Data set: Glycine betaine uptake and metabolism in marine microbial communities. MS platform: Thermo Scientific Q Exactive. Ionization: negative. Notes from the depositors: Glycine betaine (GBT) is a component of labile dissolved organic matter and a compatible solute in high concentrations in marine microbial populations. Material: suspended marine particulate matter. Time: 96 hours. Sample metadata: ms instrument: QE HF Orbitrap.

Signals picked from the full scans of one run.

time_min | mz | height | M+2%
19.40 | 184.0623 | 2.0e5 | -
19.40 | 210.0782 | 1.8e5 | -
19.40 | 72.9919 | 1.5e5 | -
19.42 | 173.0462 | 2.3e5 | -
19.42 | 148.9610 | 1.7e5 | -
19.43 | 127.0502 | 1.6e5 | -
19.43 | 100.0392 | 1.4e5 | -
19.45 | 328.8792 | 1.8e5 | -
19.48 | 94.9919 | 4.9e5 | -
19.48 | 280.9058 | 1.8e5 | -
19.48 | 333.8803 | 1.1e5 | -
19.48 | 129.0547 | 1.1e5 | -
19.50 | 60.9567 | 3.2e5 | -
19.50 | 120.0192 | 1.4e5 | -
19.50 | 138.0299 | 1.3e5 | -
19.51 | 66.0085 | 5.7e5 | -
19.51 | 108.0192 | 4.5e5 | -
19.51 | 76.0028 | 2.3e5 | -
19.51 | 300.8943 | 1.9e5 | -
19.51 | 110.0430 | 1.9e5 | -
19.51 | 69.0082 | 1.8e5 | -
19.51 | 134.0714 | 1.6e5 | -
19.51 | 76.9868 | 1.5e5 | -
19.51 | 94.0035 | 9.9e4 | -
19.54 | 89.0133 | 2.9e5 | -
19.54 | 161.0825 | 1.4e5 | -
19.54 | 101.0345 | 1.1e5 | -
19.54 | 203.0934 | 1.0e5 | -
19.56 | 188.9539 | 1.7e5 | -
19.58 | 94.0286 | 1.9e5 | -
19.58 | 164.0823 | 1.3e5 | -
19.59 | 92.0494 | 1.8e5 | -
19.61 | 180.9574 | 6.2e5 | -
19.61 | 394.8507 | 1.7e5 | -
19.61 | 129.0911 | 1.4e5 | -
19.62 | 259.9197 | 1.9e5 | -
19.62 | 119.0604 | 1.4e5 | -
19.64 | 60.8696 | 6.6e5 | -
19.65 | 346.8775 | 1.3e5 | -
19.67 | 89.0232 | 1.4e5 | -
19.69 | 185.0825 | 1.2e5 | -
19.69 | 110.0237 | 1.1e5 | -
19.69 | 94.9936 | 9.8e4 | -
19.70 | 133.0510 | 4.2e5 | -
19.70 | 189.0776 | 3.5e5 | -
19.70 | 138.0298 | 1.4e5 | -
19.70 | 141.0005 | 1.2e5 | -
19.72 | 60.9783 | 2.0e5 | -
19.72 | 183.0670 | 1.1e5 | -
19.73 | 100.0393 | 1.4e5 | -
19.75 | 65.9972 | 8.1e5 | -
19.75 | 90.0086 | 6.9e5 | -
19.75 | 107.0433 | 6.5e5 | -
19.75 | 97.0396 | 6.5e5 | -
19.75 | 108.0192 | 6.1e5 | -
19.75 | 110.0348 | 5.9e5 | -
19.75 | 93.0082 | 5.2e5 | -
19.75 | 125.0346 | 5.0e5 | -
19.75 | 67.0290 | 3.7e5 | -
19.75 | 96.0079 | 3.6e5 | -
19.75 | 127.0502 | 3.0e5 | -
19.75 | 146.0350 | 2.8e5 | -
19.75 | 140.0455 | 2.7e5 | -
19.75 | 133.0397 | 2.5e5 | -
19.75 | 120.0193 | 2.3e5 | -
19.75 | 72.9919 | 2.0e5 | -
19.75 | 96.0556 | 2.0e5 | -
19.75 | 117.0184 | 1.9e5 | -
19.75 | 89.0133 | 1.9e5 | -
19.75 | 135.0554 | 1.9e5 | -
19.75 | 174.0665 | 1.8e5 | -
19.75 | 191.0569 | 1.7e5 | -
19.75 | 108.0385 | 1.7e5 | -
19.75 | 112.0393 | 1.6e5 | -
19.75 | 60.9740 | 1.5e5 | -
19.75 | 123.9010 | 1.1e5 | -
19.75 | 156.0559 | 1.0e5 | -
19.77 | 182.9550 | 1.3e5 | -
19.77 | 165.0186 | 1.3e5 | -
19.77 | 180.9887 | 1.3e5 | -
19.80 | 60.8696 | 6.8e5 | -
19.80 | 171.1383 | 1.3e5 | -
19.81 | 61.0028 | 3.7e5 | -
19.81 | 61.0037 | 2.2e5 | -
19.83 | 132.9834 | 1.9e5 | -
19.83 | 114.9352 | 1.5e5 | -
19.83 | 148.9611 | 1.4e5 | -
19.83 | 112.9982 | 1.4e5 | -
19.86 | 184.0621 | 1.5e5 | -
19.88 | 105.9348 | 1.5e5 | -
19.91 | 111.0189 | 2.9e5 | -
19.91 | 227.9359 | 2.0e5 | -
19.91 | 76.9868 | 1.7e5 | -
19.91 | 188.9539 | 1.5e5 | -
19.92 | 418.8661 | 1.7e5 | -
19.92 | 138.0187 | 1.6e5 | -
19.92 | 88.0392 | 1.1e5 | -
19.94 | 60.9567 | 3.3e5 | -
19.94 | 210.0782 | 1.5e5 | -
19.94 | 128.0342 | 1.5e5 | -
19.94 | 118.0078 | 1.2e5 | -
19.96 | 60.8696 | 7.0e5 | -
19.96 | 146.0714 | 2.2e5 | -
19.97 | 289.8971 | 1.7e5 | -
19.97 | 157.0114 | 1.3e5 | -
19.97 | 76.9902 | 9.9e4 | -
19.99 | 131.0354 | 7.6e5 | -
19.99 | 185.0824 | 1.2e5 | -
19.99 | 250.9206 | 1.0e5 | -
19.99 | 200.0573 | 1.0e5 | -
19.99 | 331.0003 | 9.6e4 | -
20.00 | 121.0509 | 7.2e5 | -
20.00 | 116.0243 | 1.8e5 | -
20.00 | 138.0300 | 1.6e5 | -
20.00 | 139.0503 | 1.6e5 | -
20.02 | 134.0350 | 7.9e5 | -
20.02 | 150.0664 | 6.3e5 | -
20.02 | 159.0668 | 5.3e5 | -
20.02 | 107.0240 | 5.2e5 | -
20.02 | 149.0460 | 4.5e5 | -
20.02 | 124.0506 | 4.4e5 | -
20.02 | 144.0558 | 3.3e5 | -
20.02 | 125.0346 | 3.1e5 | -
20.02 | 173.0825 | 2.4e5 | -
20.02 | 135.0555 | 1.9e5 | -
20.02 | 193.0725 | 1.6e5 | -
20.02 | 120.0192 | 1.6e5 | -
20.02 | 225.0892 | 1.5e5 | -
20.02 | 134.0713 | 1.5e5 | -
20.02 | 205.0727 | 1.3e5 | -
20.02 | 213.0885 | 1.3e5 | -
20.02 | 102.0549 | 1.3e5 | -
20.02 | 108.0556 | 1.2e5 | -
20.02 | 129.0296 | 9.8e4 | -
20.04 | 61.0271 | 2.9e5 | -
20.04 | 72.9919 | 1.7e5 | -
20.04 | 84.0273 | 1.1e5 | -
20.08 | 148.9610 | 1.4e5 | -
20.12 | 157.0114 | 1.1e5 | -
20.13 | 90.0086 | 4.9e5 | -
20.13 | 61.0271 | 3.3e5 | -
20.13 | 120.9713 | 1.3e5 | -
20.13 | 133.0397 | 1.3e5 | -
20.13 | 370.8926 | 9.2e4 | -
20.15 | 60.8696 | 7.1e5 | -
20.15 | 286.9227 | 2.2e5 | -
20.15 | 101.0345 | 9.7e4 | -
20.16 | 60.9570 | 2.2e5 | -
20.16 | 248.9221 | 1.3e5 | -
20.18 | 61.0166 | 5.6e5 | -
20.18 | 304.9206 | 2.2e5 | -
20.18 | 239.9232 | 2.1e5 | -
20.20 | 60.9667 | 4.5e5 | -
20.20 | 60.9782 | 2.3e5 | -
20.20 | 76.9902 | 1.7e5 | -
20.20 | 123.9010 | 1.5e5 | -
20.20 | 188.9539 | 1.3e5 | -
20.20 | 166.0536 | 1.1e5 | -
20.21 | 60.8696 | 8.0e5 | -
20.21 | 300.8944 | 1.4e5 | -
20.21 | 394.8500 | 1.2e5 | -
20.21 | 400.8686 | 1.2e5 | -
20.24 | 346.8774 | 1.6e5 | -
20.26 | 61.0048 | 2.1e5 | -
20.31 | 61.0172 | 2.3e5 | -
20.31 | 164.0822 | 1.1e5 | -
20.32 | 89.0232 | 1.2e5 | -
20.34 | 144.0558 | 4.0e5 | -
20.34 | 216.0888 | 3.6e5 | -
20.34 | 173.0461 | 3.2e5 | -
20.34 | 96.0556 | 2.4e5 | -
20.34 | 60.9788 | 2.3e5 | -
20.34 | 205.0728 | 2.2e5 | -
20.34 | 108.0556 | 2.0e5 | -
20.34 | 193.0726 | 1.6e5 | -
20.34 | 123.0189 | 1.6e5 | -
20.34 | 174.0665 | 1.6e5 | -
20.34 | 129.0912 | 1.5e5 | -
20.34 | 134.0714 | 1.5e5 | -
20.34 | 108.0385 | 1.3e5 | -
20.34 | 138.0299 | 1.3e5 | -
20.34 | 160.0620 | 9.6e4 | -
20.35 | 75.9934 | 1.4e5 | -
20.35 | 105.9348 | 1.1e5 | -
20.37 | 85.0283 | 1.3e5 | -
20.39 | 112.9981 | 1.7e5 | -
20.39 | 165.0775 | 1.2e5 | -
20.39 | 213.0886 | 1.1e5 | -
20.39 | 196.0623 | 9.9e4 | -
20.40 | 60.0161 | 1.3e5 | -
20.40 | 112.0393 | 1.1e5 | -
20.42 | 60.8696 | 7.1e5 | -
20.43 | 61.0269 | 3.4e5 | -
20.43 | 227.9363 | 2.1e5 | -
20.43 | 94.9935 | 1.1e5 | -
20.45 | 292.9058 | 2.6e5 | -
20.45 | 249.9703 | 1.4e5 | -
20.45 | 180.9887 | 1.3e5 | -
20.48 | 72.9919 | 1.8e5 | -
20.48 | 165.0186 | 1.3e5 | -
20.48 | 127.0502 | 1.2e5 | -
20.50 | 157.0150 | 6.7e5 | -
20.50 | 84.0192 | 1.6e5 | -
20.51 | 96.9686 | 3.6e5 | -
20.51 | 247.9121 | 2.6e5 | -
20.51 | 68.9945 | 2.0e5 | -
20.51 | 333.8806 | 1.6e5 | -
20.51 | 144.9746 | 1.1e5 | -
20.53 | 129.0548 | 1.2e5 | -
20.56 | 61.0270 | 3.1e5 | -
20.56 | 123.9010 | 1.2e5 | -
20.56 | 76.9902 | 1.2e5 | -
20.56 | 188.9539 | 1.1e5 | -
20.56 | 248.9220 | 9.8e4 | -
20.58 | 312.9021 | 3.2e5 | -
20.58 | 102.0549 | 1.5e5 | -
20.58 | 75.9934 | 1.1e5 | -
20.59 | 289.8972 | 1.5e5 | -
20.59 | 98.9656 | 1.4e5 | -
20.59 | 88.0392 | 1.3e5 | -
20.59 | 101.0344 | 1.1e5 | -
20.59 | 129.0296 | 8.1e4 | -
20.61 | 107.0240 | 7.3e5 | -
20.61 | 108.0192 | 6.2e5 | -
20.61 | 95.0239 | 6.0e5 | -
20.61 | 110.0348 | 5.0e5 | -
20.61 | 65.9972 | 5.0e5 | -
20.61 | 99.0188 | 4.3e5 | -
20.61 | 152.0457 | 3.2e5 | -
20.61 | 202.0731 | 3.1e5 | -
20.61 | 67.0290 | 2.9e5 | -
20.61 | 140.0457 | 2.3e5 | -
20.61 | 138.0299 | 2.2e5 | -
20.61 | 98.0348 | 2.0e5 | -
20.61 | 185.0826 | 1.8e5 | -
20.61 | 150.0301 | 1.8e5 | -
20.61 | 179.0568 | 1.6e5 | -
20.61 | 188.0572 | 1.5e5 | -
20.61 | 165.0775 | 1.5e5 | -
20.61 | 228.0891 | 1.4e5 | -
20.61 | 100.0029 | 1.4e5 | -
20.61 | 154.0612 | 1.3e5 | -
20.62 | 118.0400 | 8.1e5 | -
20.62 | 121.0509 | 8.1e5 | -
20.62 | 130.0400 | 7.7e5 | -
20.62 | 81.0446 | 7.1e5 | -
20.62 | 90.0086 | 7.1e5 | -
20.62 | 150.0664 | 6.5e5 | -
20.62 | 157.0512 | 6.2e5 | -
20.62 | 124.0506 | 5.9e5 | -
20.62 | 93.0082 | 5.6e5 | -
20.62 | 175.0619 | 5.5e5 | -
20.62 | 123.0553 | 5.5e5 | -
20.62 | 162.0665 | 5.2e5 | -
20.62 | 171.0669 | 5.1e5 | -
20.62 | 97.0396 | 5.0e5 | -
20.62 | 159.0668 | 4.9e5 | -
20.62 | 111.0553 | 4.7e5 | -
20.62 | 107.0433 | 4.5e5 | -
20.62 | 121.0397 | 4.3e5 | -
20.62 | 125.0346 | 3.9e5 | -
20.62 | 149.0460 | 3.9e5 | -
20.62 | 137.0347 | 3.8e5 | -
20.62 | 119.0241 | 3.5e5 | -
20.62 | 189.0776 | 3.4e5 | -
20.62 | 69.0082 | 3.4e5 | -
20.62 | 135.0555 | 3.2e5 | -
20.62 | 177.0775 | 3.2e5 | -
20.62 | 116.0244 | 3.1e5 | -
20.62 | 139.0503 | 3.0e5 | -
20.62 | 172.0621 | 2.9e5 | -
20.62 | 161.0460 | 2.8e5 | -
20.62 | 133.0397 | 2.8e5 | -
20.62 | 190.0729 | 2.7e5 | -
20.62 | 173.0461 | 2.5e5 | -
20.62 | 120.0192 | 2.1e5 | -
20.62 | 94.0286 | 2.1e5 | -
20.62 | 134.0714 | 1.8e5 | -
20.62 | 183.0669 | 1.7e5 | -
20.62 | 127.0503 | 1.7e5 | -
20.62 | 112.9981 | 1.7e5 | -
20.62 | 174.0666 | 1.6e5 | -
20.62 | 184.0623 | 1.6e5 | -
20.62 | 108.0555 | 1.5e5 | -
20.62 | 60.9741 | 1.4e5 | -
20.62 | 200.0937 | 1.3e5 | -
20.62 | 158.0465 | 1.2e5 | -
20.62 | 142.0401 | 1.1e5 | -
20.64 | 133.0510 | 6.2e5 | -
20.64 | 147.0667 | 4.8e5 | -
20.64 | 60.9790 | 2.1e5 | -
20.64 | 173.0825 | 1.8e5 | -
20.64 | 205.0728 | 1.6e5 | -
20.64 | 210.0782 | 1.5e5 | -
20.64 | 164.0821 | 1.4e5 | -
20.64 | 158.0351 | 1.2e5 | -
20.66 | 61.0054 | 2.0e5 | -
20.67 | 60.8696 | 7.8e5 | -
20.67 | 61.0359 | 3.4e5 | -
20.67 | 256.9112 | 2.0e5 | -
20.67 | 128.0343 | 1.1e5 | -
20.70 | 61.0028 | 2.7e5 | -
20.70 | 239.9233 | 2.3e5 | -
20.70 | 63.9995 | 1.5e5 | -
20.70 | 289.8974 | 1.5e5 | -
20.70 | 309.8935 | 1.2e5 | -
20.74 | 378.8735 | 1.5e5 | -
20.74 | 101.0344 | 1.4e5 | -
20.74 | 206.9370 | 1.1e5 | -
20.75 | 76.9868 | 2.7e5 | -
20.75 | 193.0726 | 2.2e5 | -
20.75 | 68.9945 | 2.0e5 | -
20.75 | 84.0191 | 1.7e5 | -
20.75 | 114.9352 | 1.4e5 | -
20.77 | 61.0169 | 5.0e5 | -
20.78 | 303.9031 | 1.6e5 | -
20.78 | 129.0297 | 1.4e5 | -
20.78 | 102.0550 | 1.1e5 | -
20.82 | 88.0028 | 1.7e5 | -
20.83 | 259.9199 | 2.7e5 | -
20.83 | 262.9075 | 2.0e5 | -
20.83 | 325.8918 | 1.6e5 | -
20.83 | 331.0004 | 1.3e5 | -
20.85 | 157.0511 | 6.8e5 | -
20.85 | 60.9667 | 5.8e5 | -
20.85 | 159.0669 | 5.4e5 | -
20.85 | 189.0777 | 5.3e5 | -
20.85 | 162.0665 | 5.2e5 | -
20.85 | 95.0239 | 5.1e5 | -
20.85 | 147.0667 | 5.0e5 | -
20.85 | 187.0620 | 3.9e5 | -
20.85 | 138.0663 | 3.2e5 | -
20.85 | 152.0457 | 2.7e5 | -
20.85 | 116.0244 | 2.7e5 | -
20.85 | 201.0778 | 2.5e5 | -
20.85 | 108.0556 | 1.9e5 | -
20.85 | 205.0728 | 1.7e5 | -
20.85 | 129.0912 | 1.6e5 | -
20.85 | 191.0935 | 1.5e5 | -
20.85 | 227.9160 | 1.3e5 | -
20.86 | 138.0299 | 2.3e5 | -
20.86 | 135.0554 | 2.3e5 | -
20.86 | 178.0617 | 2.1e5 | -
20.86 | 60.9780 | 1.8e5 | -
20.86 | 112.0393 | 1.3e5 | -
20.90 | 67.0290 | 2.1e5 | -
20.91 | 280.9060 | 1.1e5 | -
20.94 | 60.8696 | 8.0e5 | -
20.94 | 179.0568 | 1.5e5 | -
20.94 | 346.8769 | 1.0e5 | -
20.96 | 300.8941 | 2.4e5 | -
20.96 | 60.9785 | 2.3e5 | -
20.98 | 107.0240 | 7.5e5 | -
20.98 | 60.0161 | 2.7e5 | -
20.98 | 110.0430 | 1.9e5 | -
20.98 | 96.0555 | 1.9e5 | -
20.98 | 165.0186 | 1.9e5 | -
20.98 | 127.0502 | 1.8e5 | -
20.98 | 101.0345 | 9.9e4 | -
20.99 | 328.8791 | 2.3e5 | -
20.99 | 227.9335 | 2.3e5 | -
20.99 | 362.8752 | 1.7e5 | -
21.01 | 61.0065 | 3.0e5 | -
21.01 | 72.9919 | 1.8e5 | -
21.01 | 112.9981 | 1.3e5 | -
21.02 | 60.9672 | 4.1e5 | -
21.02 | 203.0932 | 7.9e4 | -
21.05 | 337.9065 | 2.1e5 | -
21.05 | 256.9110 | 2.0e5 | -
21.05 | 132.9834 | 1.5e5 | -
21.05 | 135.9442 | 1.1e5 | -
21.05 | 110.0236 | 1.1e5 | -
21.05 | 129.0295 | 1.1e5 | -
21.07 | 210.0782 | 1.4e5 | -
21.07 | 114.9351 | 1.4e5 | -
21.07 | 188.0573 | 1.3e5 | -
21.07 | 105.9348 | 1.3e5 | -
21.07 | 180.9887 | 1.2e5 | -
21.07 | 118.0080 | 7.6e4 | -
21.09 | 280.8980 | 1.4e5 | -
21.10 | 174.0666 | 2.0e5 | -
21.10 | 94.0287 | 1.7e5 | -
21.10 | 161.0824 | 1.4e5 | -
21.10 | 205.0727 | 1.3e5 | -
21.10 | 151.0618 | 1.3e5 | -
21.10 | 191.0934 | 1.2e5 | -
21.10 | 164.0821 | 1.1e5 | -
21.13 | 228.0888 | 1.6e5 | -
21.13 | 325.8915 | 1.4e5 | -
21.15 | 60.9567 | 3.2e5 | -
21.15 | 61.0368 | 1.9e5 | -
21.15 | 151.0504 | 1.1e5 | -
21.17 | 100.0029 | 1.6e5 | -
21.18 | 60.9667 | 6.0e5 | -
21.18 | 166.0535 | 1.2e5 | -
21.18 | 128.0342 | 1.1e5 | -
21.21 | 259.9198 | 2.0e5 | -
21.21 | 215.0739 | 1.9e5 | -
21.21 | 98.9657 | 1.1e5 | -
21.23 | 171.1383 | 1.1e5 | -
